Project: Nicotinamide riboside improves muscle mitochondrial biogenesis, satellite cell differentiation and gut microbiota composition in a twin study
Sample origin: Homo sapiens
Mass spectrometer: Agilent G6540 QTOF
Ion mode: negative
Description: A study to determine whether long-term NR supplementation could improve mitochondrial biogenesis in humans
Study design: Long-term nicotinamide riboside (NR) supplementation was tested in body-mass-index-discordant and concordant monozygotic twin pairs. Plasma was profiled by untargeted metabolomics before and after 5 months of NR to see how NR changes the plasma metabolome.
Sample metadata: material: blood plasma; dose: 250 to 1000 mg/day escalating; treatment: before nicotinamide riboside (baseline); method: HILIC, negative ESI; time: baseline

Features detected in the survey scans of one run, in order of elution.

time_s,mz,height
127,676.999,9.3e2
127,259.000,9.2e2
127,666.991,9.1e2
127,296.997,1.3e3
127,629.002,1.2e3
127,388.989,1.2e3
127,412.991,1.0e3
127,723.003,9.6e2
127,550.991,9.4e2
127,410.996,9.4e2
127,582.993,9.0e2
127,687.005,8.9e2
128,430.991,1.1e3
128,508.998,1.0e3
128,603.000,1.0e3
128,862.994,9.9e2
128,611.000,9.8e2
128,396.995,1.3e3
128,652.998,1.0e3
128,383.001,9.9e2
128,330.995,9.1e2
128,779.004,8.9e2
129,256.988,1.3e3
129,560.999,1.2e3
129,496.997,1.1e3
129,464.994,1.1e3
129,306.993,9.0e2
130,514.996,1.2e3
130,654.996,1.1e3
130,849.001,9.8e2
130,674.997,9.7e2
130,226.995,9.3e2
130,533.000,8.9e2
130,230.988,1.3e3
130,540.993,1.1e3
130,685.000,1.0e3
130,664.999,8.9e2
130,788.998,8.8e2
131,306.998,1.4e3
131,482.996,1.2e3
131,400.997,1.1e3
131,502.995,1.0e3
131,470.991,1.2e3
131,378.997,1.1e3
131,488.997,1.1e3
131,528.998,1.1e3
131,372.991,1.0e3
131,532.994,1.0e3
131,386.993,9.6e2
131,298.998,9.5e2
132,458.991,1.3e3
132,823.008,1.2e3
132,368.990,1.2e3
132,388.994,1.1e3
132,456.993,1.1e3
132,565.003,1.0e3
132,696.999,1.0e3
132,460.997,9.0e2
132,753.002,8.9e2
133,414.999,1.1e3
133,595.000,1.1e3
133,362.993,1.0e3
133,763.005,9.3e2
133,604.997,9.2e2
133,464.998,1.3e3
133,619.001,1.2e3
133,611.000,1.1e3
133,739.002,1.1e3
133,324.997,1.1e3
133,754.999,9.0e2
133,652.993,8.9e2
134,524.996,1.1e3
134,470.998,1.0e3
134,475.000,1.0e3
134,388.998,9.5e2
134,546.998,1.1e3
134,599.007,1.1e3
134,444.991,1.1e3
134,412.998,1.1e3
134,274.994,9.5e2
135,304.988,1.1e3
135,748.999,1.0e3
135,705.004,9.0e2
136,398.995,1.1e3
136,626.998,1.1e3
136,769.001,1.0e3
136,430.993,9.9e2
136,717.001,9.4e2
136,680.999,9.0e2
136,524.992,8.9e2
136,669.005,1.1e3
136,506.995,1.1e3
136,344.990,1.1e3
136,426.994,1.0e3
136,476.989,9.8e2
136,682.997,9.6e2
136,436.990,9.5e2
136,795.002,9.5e2
137,314.991,1.4e3
137,500.991,1.1e3
